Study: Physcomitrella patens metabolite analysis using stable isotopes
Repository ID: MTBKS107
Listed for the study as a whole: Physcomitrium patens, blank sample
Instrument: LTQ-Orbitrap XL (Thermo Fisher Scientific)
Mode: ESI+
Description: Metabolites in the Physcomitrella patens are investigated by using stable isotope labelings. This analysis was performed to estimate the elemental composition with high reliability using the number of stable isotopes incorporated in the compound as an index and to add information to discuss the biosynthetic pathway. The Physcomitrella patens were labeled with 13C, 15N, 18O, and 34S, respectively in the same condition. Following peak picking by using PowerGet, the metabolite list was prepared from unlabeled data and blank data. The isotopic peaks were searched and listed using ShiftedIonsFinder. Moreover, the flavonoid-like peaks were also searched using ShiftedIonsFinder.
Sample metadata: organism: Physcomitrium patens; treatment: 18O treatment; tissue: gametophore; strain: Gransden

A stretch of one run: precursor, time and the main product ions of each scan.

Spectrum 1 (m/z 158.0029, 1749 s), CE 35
107.0157	26
117.0305	100

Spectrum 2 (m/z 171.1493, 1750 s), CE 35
72.0829	13
89.0971	100
130.1045	4
139.1044	2
153.1351	6

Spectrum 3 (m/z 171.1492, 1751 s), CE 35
72.0775	100
73.0384	4
101.0157	4
111.0722	3
113.0987	3
129.0706	6
130.0505	25
139.1177	9
140.9449	3
143.1308	13
150.0554	3
151.1927	5
153.0871	34
154.1657	2
156.1611	3
161.8704	8

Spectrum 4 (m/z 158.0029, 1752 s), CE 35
107.0356	23
117.0150	100

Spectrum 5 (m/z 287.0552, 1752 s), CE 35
105.0574	3
132.1311	10
137.0540	12
153.0257	100
154.1675	6
161.1286	12
162.1293	6
171.0977	2
179.1961	9
182.1403	4
199.0607	7
200.2494	6
201.1403	2
203.2258	4
213.2386	2
217.1711	2
219.2379	3
227.0425	3
231.1994	5
241.1200	26
241.9631	4
243.1699	2
245.2826	11
246.1213	10
255.2377	7
256.3178	3
259.1605	9
266.2215	4
269.1990	62
270.2066	7
278.2683	5

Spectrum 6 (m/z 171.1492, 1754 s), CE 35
87.0170	5
97.1056	8
99.8596	2
107.0371	5
125.1597	13
129.1483	24
135.0452	11
139.0129	30
143.0327	11
150.1206	3
150.9732	10
153.1759	100
156.1891	9

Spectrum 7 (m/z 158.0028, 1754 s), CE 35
107.0830	27
117.0316	100

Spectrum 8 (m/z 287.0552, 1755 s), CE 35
125.0906	4
129.0491	4
135.1524	12
135.9339	6
137.0446	7
147.1813	5
147.9888	3
153.1285	100
153.9335	6
161.1109	12
177.1976	2
179.1635	9
182.2039	4
187.1553	6
188.2245	6
189.1428	7
199.9495	6
201.2210	4
203.2348	8
215.1850	3
219.0635	6
227.0166	3
229.0717	4
231.1725	9
241.1583	29
242.2732	7
243.1441	7
244.9739	23
245.9341	10
251.2299	5
255.1807	14
258.9098	17
268.3287	18
269.1901	74
270.1646	7

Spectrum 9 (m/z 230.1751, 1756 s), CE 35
212.1652	100

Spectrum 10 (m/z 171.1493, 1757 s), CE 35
101.1346	9
107.0199	2
115.0253	4
126.0799	5
130.0461	65
135.0854	14
143.0890	12
149.9991	13
151.1414	9
153.1358	100

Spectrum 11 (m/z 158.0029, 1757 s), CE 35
107.0336	25
117.0027	100

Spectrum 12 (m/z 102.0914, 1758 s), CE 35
70.0758	22
87.9366	13
91.1267	100
96.0533	13

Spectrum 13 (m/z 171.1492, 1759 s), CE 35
77.1077	3
91.1142	5
97.0412	17
101.0273	12
113.0374	9
115.1546	7
122.9284	3
125.1146	10
129.1372	23
130.0092	64
131.1437	2
133.1520	3
139.0986	39
141.1023	19
143.0820	30
144.1617	2
148.0697	17
151.0412	8
153.1838	100
156.0928	9
162.1342	11

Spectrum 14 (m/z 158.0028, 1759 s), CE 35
107.0376	25
117.0349	100

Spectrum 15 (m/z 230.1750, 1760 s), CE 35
198.0717	4
212.1729	100

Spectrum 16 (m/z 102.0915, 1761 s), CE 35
78.9866	4
86.0921	3
97.8593	19
99.0705	100

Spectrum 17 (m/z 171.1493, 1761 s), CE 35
69.0590	5
93.0316	4
100.9600	14
107.0822	5
125.0503	17
127.1690	3
129.1396	23
130.0772	49
135.1664	22
141.1652	12
143.0621	17
151.1021	17
153.1944	100
156.2004	9

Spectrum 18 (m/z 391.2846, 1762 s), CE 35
149.1040	100
167.0550	19
278.2311	3
279.0014	29
341.1217	4
342.1556	3
373.1568	4

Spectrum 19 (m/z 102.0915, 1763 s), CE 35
74.9430	2
80.0898	10
99.1184	100

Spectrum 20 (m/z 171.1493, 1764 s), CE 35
89.9433	2
97.1221	4
111.1474	18
115.0933	3
127.0615	3
129.0409	14
130.1152	71
139.0865	13
141.1226	4
143.1785	23
150.1636	15
151.0324	4
153.2003	100
154.0291	2
159.0132	4
162.0890	14

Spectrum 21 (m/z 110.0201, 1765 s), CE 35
89.6870	100
98.3680	21

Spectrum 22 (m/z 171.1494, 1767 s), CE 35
83.0197	7
111.1345	21
114.1508	6
126.9508	10
129.1422	34
130.1409	100
135.1799	20
138.9567	23
141.1479	17
143.1680	32
151.1341	17
154.1678	7
156.0965	9

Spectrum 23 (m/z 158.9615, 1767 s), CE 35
97.0338	100
101.0807	3
107.1341	2
114.9515	20
117.0743	8
117.9999	10
129.0119	7
138.0769	3

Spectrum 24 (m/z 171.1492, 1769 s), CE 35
72.0670	100
73.1001	14
109.1010	5
110.9910	5
113.0388	3
125.1044	5
127.0678	3
129.0646	9
130.0633	22
135.1300	6
139.0336	4
143.0992	10
150.0661	4
151.1131	7
153.1504	38
155.9419	8

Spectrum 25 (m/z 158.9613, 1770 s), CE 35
97.0012	100
101.0482	3
115.0017	16
117.0575	6
117.9591	9
129.0491	8
138.1561	2
141.0385	2

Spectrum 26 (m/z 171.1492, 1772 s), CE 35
72.1059	14
89.1240	100
130.1341	6
143.0166	3
153.1684	7

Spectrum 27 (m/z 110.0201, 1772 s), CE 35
89.6903	100
98.4309	24

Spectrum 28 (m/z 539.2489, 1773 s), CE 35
159.1354	4
161.1352	4
173.1652	5
179.1232	13
189.1602	46
190.2395	7
193.2397	2
197.0875	100
198.2250	8
207.1504	100
208.1536	12
213.1019	7
217.0733	4
230.9620	8
233.2256	3
234.9247	3
255.2589	11
273.1569	77
274.2189	5
291.1574	60
292.1360	7
393.2432	3
409.1786	3
419.1835	5
429.1071	2
437.2742	4
444.9632	7
455.2145	80
456.2259	17
481.2748	7
495.1802	8
503.1404	3
504.3376	3
519.8325	4
521.0943	21
522.3290	5

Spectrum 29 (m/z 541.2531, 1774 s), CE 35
165.1662	3
173.1557	4
179.0609	8
181.2228	7
189.2348	21
190.1450	4
191.2141	17
197.1497	16
198.1123	8
199.0870	87
207.1597	13
208.1694	7
209.1677	100
215.1380	6
217.1605	4
230.9339	7
235.2016	5
237.0233	7
255.2458	4
273.1545	31
274.2128	13
275.3088	39
279.0201	3
291.0472	6
292.6954	18
293.3287	38
411.0393	3
447.0701	6
456.2886	10
457.1928	75
479.2164	3
497.0872	13
505.1407	4
521.2068	7
522.1915	3
523.2570	16

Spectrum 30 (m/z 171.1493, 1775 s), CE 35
92.9934	5
100.9869	7
109.1469	4
113.0905	7
115.0738	3
125.0406	9
125.9633	2
127.9935	3
129.0784	12
130.0852	40
135.1444	5
139.0118	3
141.0136	6
143.1727	95
150.1817	10
153.1118	100
162.2015	7
165.1395	2
